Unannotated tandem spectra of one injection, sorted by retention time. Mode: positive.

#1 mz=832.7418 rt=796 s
mz,intensity
81.0354,8
184.0701,20
815.6127,4
832.7332,100

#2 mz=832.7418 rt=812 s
mz,intensity
184.0744,8
561.8474,4
627.5598,3
807.1125,10
832.7355,100

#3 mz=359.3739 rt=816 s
mz,intensity
91.0538,100
268.2997,82

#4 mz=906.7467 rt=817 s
mz,intensity
162.0132,4
249.9044,10
360.3639,100
388.3956,51
493.8173,11
607.5607,6
695.5009,8
763.0903,7

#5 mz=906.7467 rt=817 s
mz,intensity
360.3633,100
388.3931,83
474.9896,5
627.9253,14
846.8636,11
906.7432,8

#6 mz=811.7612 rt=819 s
mz,intensity
244.9516,11
388.3971,100
389.4011,42
531.9342,15
591.4835,9
614.9586,7
678.8702,14
721.0174,6
794.9550,8
811.7561,15

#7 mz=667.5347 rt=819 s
mz,intensity
64.9793,20
268.9949,14
304.2995,5
371.2258,6
383.1519,3
481.1748,6
518.3196,5
667.5274,100

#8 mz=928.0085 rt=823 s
mz,intensity
149.8703,17
433.0058,51
517.9824,100
599.0065,32
599.9835,19
679.0062,18
681.9789,36
763.9939,48
845.5884,22
845.9969,40

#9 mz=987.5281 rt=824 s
mz,intensity
228.9827,22
229.9806,36
268.9985,100
433.0019,43
515.0078,44
597.0085,55
638.9982,50
721.0033,44
722.0014,25
803.0023,78

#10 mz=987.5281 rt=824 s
mz,intensity
268.9993,35
433.0041,43
515.0096,94
556.9940,91
597.0068,54
639.0013,100
761.0156,45
803.0032,40
885.0089,42
925.0168,31

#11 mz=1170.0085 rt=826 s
mz,intensity
433.0083,27
508.9861,9
515.0084,100
597.0159,22
679.0096,25
761.0168,51
843.0180,94
925.0252,14
1007.0205,10
1088.9348,9

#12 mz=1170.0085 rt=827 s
mz,intensity
269.0006,13
515.0063,26
597.0235,23
679.0135,17
761.0114,18
843.0187,39
925.0231,22
1007.0261,100
1089.0282,29
1139.9788,9

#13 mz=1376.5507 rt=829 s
mz,intensity
268.9996,61
433.0028,63
515.0050,100
597.0008,25
679.0152,33
761.0203,32
843.0116,44
1007.0192,38
1089.0258,26
1172.0302,24

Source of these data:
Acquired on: 6560 Q-TOF LC/MS
Study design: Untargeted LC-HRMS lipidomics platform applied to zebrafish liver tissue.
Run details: run type: pooled QC
Data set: Lipidomics of zebrafish liver tissues
